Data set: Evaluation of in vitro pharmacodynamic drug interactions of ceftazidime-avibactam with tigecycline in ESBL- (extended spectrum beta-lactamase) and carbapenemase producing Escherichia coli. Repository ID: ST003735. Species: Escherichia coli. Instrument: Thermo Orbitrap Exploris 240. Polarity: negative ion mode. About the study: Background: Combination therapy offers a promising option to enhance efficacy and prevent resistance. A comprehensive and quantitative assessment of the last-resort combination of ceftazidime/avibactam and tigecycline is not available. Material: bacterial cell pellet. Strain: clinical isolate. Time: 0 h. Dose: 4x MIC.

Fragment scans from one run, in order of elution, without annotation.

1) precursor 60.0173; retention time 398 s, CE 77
strong (>30%): 60.017

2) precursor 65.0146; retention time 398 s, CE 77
strong (>30%): 65.015
weak (<5%): 41.641

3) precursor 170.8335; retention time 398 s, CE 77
strong (>30%): 170.834
weak (<5%): 54.996

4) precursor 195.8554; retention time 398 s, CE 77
strong (>30%): 61.988
weak (<5%): 45.994 195.856

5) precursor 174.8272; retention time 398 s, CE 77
strong (>30%): 174.829
weak (<5%): 48.709 57.493 76.914 86.922

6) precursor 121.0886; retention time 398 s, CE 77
strong (>30%): 121.089
medium (5-30%): 95.223 95.288

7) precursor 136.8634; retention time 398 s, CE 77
strong (>30%): 136.863
medium (5-30%): 59.506 71.343 127.496
weak (<5%): 43.627 112.564

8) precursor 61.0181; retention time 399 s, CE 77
strong (>30%): 61.018

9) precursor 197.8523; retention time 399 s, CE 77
strong (>30%): 61.988
weak (<5%): 45.994 197.853

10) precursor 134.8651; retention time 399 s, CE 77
strong (>30%): 134.866
weak (<5%): 62.021 84.101 99.926

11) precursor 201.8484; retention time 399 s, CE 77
strong (>30%): 59.014 61.988
medium (5-30%): 45.994
weak (<5%): 97.735 192.588

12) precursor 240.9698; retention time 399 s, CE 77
strong (>30%): 59.014
medium (5-30%): 77.630 90.416 135.689 169.974

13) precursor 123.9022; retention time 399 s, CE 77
strong (>30%): 123.902
weak (<5%): 45.009 79.994 111.134

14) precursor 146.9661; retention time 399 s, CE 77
strong (>30%): 61.988
medium (5-30%): 45.994

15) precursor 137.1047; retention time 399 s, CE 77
strong (>30%): 137.105
weak (<5%): 44.669 58.374 58.778 118.426

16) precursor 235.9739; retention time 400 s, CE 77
strong (>30%): 59.014
medium (5-30%): 55.992 141.055

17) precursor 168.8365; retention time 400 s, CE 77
strong (>30%): 168.836
weak (<5%): 43.660 46.876 68.787 101.340 124.574

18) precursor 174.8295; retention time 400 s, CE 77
strong (>30%): 174.829
weak (<5%): 44.814 48.196 55.024 60.662 124.075

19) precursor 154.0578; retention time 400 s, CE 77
strong (>30%): 48.000
weak (<5%): 56.808 59.088 87.009

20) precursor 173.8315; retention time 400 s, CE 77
strong (>30%): 173.832
medium (5-30%): 46.167 57.030 62.308 67.424 74.204 81.515 129.211 129.780

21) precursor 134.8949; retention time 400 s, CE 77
strong (>30%): 134.895
medium (5-30%): 99.926
weak (<5%): 46.606 48.737 50.532 98.388 112.316 115.794

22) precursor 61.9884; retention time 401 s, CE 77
strong (>30%): 61.988
medium (5-30%): 45.994

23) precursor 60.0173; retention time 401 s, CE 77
strong (>30%): 60.017

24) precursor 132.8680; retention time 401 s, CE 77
strong (>30%): 132.868
weak (<5%): 109.250

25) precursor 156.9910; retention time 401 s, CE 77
strong (>30%): 59.014
medium (5-30%): 69.283 89.806 103.345 112.923 152.599

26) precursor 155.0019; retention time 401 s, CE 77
strong (>30%): 64.551 67.698 68.262 80.056 124.710

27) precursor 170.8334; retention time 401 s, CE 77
strong (>30%): 170.834
weak (<5%): 43.031 124.072 159.007

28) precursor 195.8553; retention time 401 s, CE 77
strong (>30%): 61.988
medium (5-30%): 45.994
weak (<5%): 46.853 67.628 85.559 158.536 159.245

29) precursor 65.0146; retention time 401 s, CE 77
strong (>30%): 65.015
medium (5-30%): 50.877

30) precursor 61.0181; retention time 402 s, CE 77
strong (>30%): 61.018

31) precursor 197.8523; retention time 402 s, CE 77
strong (>30%): 61.988
weak (<5%): 45.994 197.853

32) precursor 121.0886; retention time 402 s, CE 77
strong (>30%): 121.089
weak (<5%): 42.027 53.011

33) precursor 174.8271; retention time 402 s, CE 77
strong (>30%): 174.829
weak (<5%): 90.986 117.969 144.187

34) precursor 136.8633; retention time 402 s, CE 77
strong (>30%): 136.863
medium (5-30%): 99.926
weak (<5%): 101.079

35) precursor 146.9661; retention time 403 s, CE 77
strong (>30%): 61.988
weak (<5%): 45.993

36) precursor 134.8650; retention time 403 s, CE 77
strong (>30%): 134.866
medium (5-30%): 99.926
weak (<5%): 48.984

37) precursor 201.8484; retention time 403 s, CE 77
strong (>30%): 59.014 61.988
medium (5-30%): 53.763 60.017 95.679 95.693 102.227

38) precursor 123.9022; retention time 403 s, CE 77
strong (>30%): 123.902
medium (5-30%): 64.019 91.111
weak (<5%): 102.972

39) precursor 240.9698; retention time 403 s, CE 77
strong (>30%): 59.014
medium (5-30%): 60.195 68.679 138.627

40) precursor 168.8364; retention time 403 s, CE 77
strong (>30%): 168.837
weak (<5%): 45.653 121.903 128.619

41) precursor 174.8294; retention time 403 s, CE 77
strong (>30%): 174.829
weak (<5%): 43.447 53.297 58.929 72.875 112.458 112.482 124.333 156.502 161.254

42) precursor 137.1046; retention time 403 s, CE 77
strong (>30%): 137.105
weak (<5%): 60.971

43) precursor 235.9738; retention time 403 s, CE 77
strong (>30%): 59.014
medium (5-30%): 99.022 180.115

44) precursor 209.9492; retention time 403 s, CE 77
strong (>30%): 61.989
medium (5-30%): 53.659 61.788 83.938 114.231 162.602 209.950

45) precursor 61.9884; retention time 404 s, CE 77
strong (>30%): 61.988
medium (5-30%): 45.994

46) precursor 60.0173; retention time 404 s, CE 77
strong (>30%): 60.017

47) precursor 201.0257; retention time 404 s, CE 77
strong (>30%): 59.014
medium (5-30%): 61.989 157.036 201.026
weak (<5%): 110.073

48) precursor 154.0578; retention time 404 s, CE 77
strong (>30%): 48.000
weak (<5%): 111.123 154.058

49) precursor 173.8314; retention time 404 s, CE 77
strong (>30%): 173.831
medium (5-30%): 45.817 49.140 86.220

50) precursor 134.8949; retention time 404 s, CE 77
strong (>30%): 134.895
medium (5-30%): 99.926
weak (<5%): 49.075

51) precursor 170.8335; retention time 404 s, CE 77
strong (>30%): 170.834
weak (<5%): 83.881

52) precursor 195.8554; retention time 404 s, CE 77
strong (>30%): 61.988
weak (<5%): 45.360 45.994 48.818 72.522 120.166 195.857

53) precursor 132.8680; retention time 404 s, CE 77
strong (>30%): 132.868
weak (<5%): 40.873 41.563 49.863 56.771 82.760

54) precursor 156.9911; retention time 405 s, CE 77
strong (>30%): 59.014
medium (5-30%): 42.249 42.615 67.591 70.917

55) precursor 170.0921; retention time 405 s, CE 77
strong (>30%): 134.866 153.066 170.093
medium (5-30%): 72.009 117.939

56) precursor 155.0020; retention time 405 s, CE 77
strong (>30%): 51.233 62.129 66.666 67.876 152.857

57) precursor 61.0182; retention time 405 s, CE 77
strong (>30%): 61.018

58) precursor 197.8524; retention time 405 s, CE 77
strong (>30%): 61.988
weak (<5%): 45.994 116.072 197.851

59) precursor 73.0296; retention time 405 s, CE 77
strong (>30%): 73.030
weak (<5%): 50.685

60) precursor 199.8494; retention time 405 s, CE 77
strong (>30%): 61.988
weak (<5%): 45.994 69.970 95.012 199.851

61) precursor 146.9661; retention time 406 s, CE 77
strong (>30%): 61.988
weak (<5%): 45.993

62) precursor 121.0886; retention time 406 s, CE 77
strong (>30%): 121.089
weak (<5%): 45.023 101.093

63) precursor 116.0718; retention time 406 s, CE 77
strong (>30%): 116.072
weak (<5%): 116.026

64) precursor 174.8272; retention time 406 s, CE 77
strong (>30%): 174.829
medium (5-30%): 98.960
weak (<5%): 44.279 56.479 72.522 97.110 144.543 170.363

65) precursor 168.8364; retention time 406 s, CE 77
strong (>30%): 168.837
weak (<5%): 41.633 55.443 55.695 130.261 141.202 153.032

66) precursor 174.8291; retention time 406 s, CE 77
strong (>30%): 174.829
weak (<5%): 53.900 63.535 64.870 101.408 108.630 118.427

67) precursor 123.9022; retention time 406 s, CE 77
strong (>30%): 123.902
medium (5-30%): 41.582 51.653 83.462

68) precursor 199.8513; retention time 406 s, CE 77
strong (>30%): 61.988
weak (<5%): 71.352 88.777 95.784 144.856

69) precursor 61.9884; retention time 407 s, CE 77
strong (>30%): 61.988
medium (5-30%): 45.994

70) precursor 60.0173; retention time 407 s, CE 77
strong (>30%): 60.017
weak (<5%): 59.014

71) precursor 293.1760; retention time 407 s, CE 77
strong (>30%): 220.147 221.155 236.106
medium (5-30%): 71.014 192.117
weak (<5%): 107.888

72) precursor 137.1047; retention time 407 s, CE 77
strong (>30%): 137.105
medium (5-30%): 99.926
weak (<5%): 75.104

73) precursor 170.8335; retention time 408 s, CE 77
strong (>30%): 170.834
weak (<5%): 79.036 115.329 121.914

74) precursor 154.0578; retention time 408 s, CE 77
strong (>30%): 47.999
weak (<5%): 43.025 63.387 78.363 90.258 111.051

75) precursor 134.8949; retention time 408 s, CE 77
strong (>30%): 134.895
medium (5-30%): 99.926
weak (<5%): 40.711 46.391 55.238 55.718

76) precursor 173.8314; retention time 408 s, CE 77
strong (>30%): 173.832
medium (5-30%): 43.519 43.637 49.577 59.154 69.593

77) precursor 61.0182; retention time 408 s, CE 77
strong (>30%): 61.018

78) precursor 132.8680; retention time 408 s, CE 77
strong (>30%): 132.868
weak (<5%): 45.121 46.480 62.598 78.155 83.413 88.298 90.380 102.351 107.119

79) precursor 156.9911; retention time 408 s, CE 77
strong (>30%): 59.014
medium (5-30%): 45.933 64.040 115.848

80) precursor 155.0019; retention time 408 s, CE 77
strong (>30%): 61.984 66.670 70.304 80.065 134.541 143.697

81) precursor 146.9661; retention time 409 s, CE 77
strong (>30%): 61.988
weak (<5%): 45.994

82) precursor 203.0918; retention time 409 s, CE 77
strong (>30%): 59.014 121.089
medium (5-30%): 55.945 68.912 154.066

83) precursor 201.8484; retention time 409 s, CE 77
strong (>30%): 59.014 61.988
medium (5-30%): 60.017 111.103

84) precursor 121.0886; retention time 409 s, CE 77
strong (>30%): 121.089
weak (<5%): 121.030 121.066

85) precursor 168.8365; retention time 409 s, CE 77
strong (>30%): 168.837
weak (<5%): 56.062 108.088 122.052

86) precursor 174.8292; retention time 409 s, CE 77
strong (>30%): 174.829
medium (5-30%): 134.703
weak (<5%): 68.198 69.223 119.012 170.571 171.225

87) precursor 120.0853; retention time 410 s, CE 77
strong (>30%): 61.988 120.086
medium (5-30%): 46.031

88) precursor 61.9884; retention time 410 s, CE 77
strong (>30%): 61.988
medium (5-30%): 45.994

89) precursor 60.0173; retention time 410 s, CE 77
strong (>30%): 60.017
weak (<5%): 59.014

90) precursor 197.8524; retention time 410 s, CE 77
strong (>30%): 61.988
medium (5-30%): 116.072 197.853
weak (<5%): 45.994 115.116 192.903

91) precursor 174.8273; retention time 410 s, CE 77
strong (>30%): 174.829
weak (<5%): 49.638 57.429 85.291 98.678 105.411 107.600

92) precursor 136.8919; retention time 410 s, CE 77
strong (>30%): 136.892
medium (5-30%): 99.926 131.128
weak (<5%): 75.102

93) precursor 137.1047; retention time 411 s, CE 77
strong (>30%): 137.105
medium (5-30%): 99.926
weak (<5%): 68.037 71.956

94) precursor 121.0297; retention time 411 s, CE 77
strong (>30%): 121.089
weak (<5%): 121.030 121.065 121.125

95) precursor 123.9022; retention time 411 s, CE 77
strong (>30%): 123.902
medium (5-30%): 45.271 52.653 54.645 54.768 60.334 60.555 61.342 66.816

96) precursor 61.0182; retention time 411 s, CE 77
strong (>30%): 61.018

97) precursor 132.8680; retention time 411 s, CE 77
strong (>30%): 132.868
weak (<5%): 47.944 49.659 55.144 56.591 61.180 87.817 95.550 116.405

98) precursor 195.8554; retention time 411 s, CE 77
strong (>30%): 61.988
weak (<5%): 45.719 48.832 69.485 71.950 130.274

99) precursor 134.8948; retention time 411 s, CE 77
strong (>30%): 134.895
medium (5-30%): 99.926
weak (<5%): 59.502 68.591

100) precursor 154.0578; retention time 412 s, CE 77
strong (>30%): 48.000
weak (<5%): 79.925 108.949
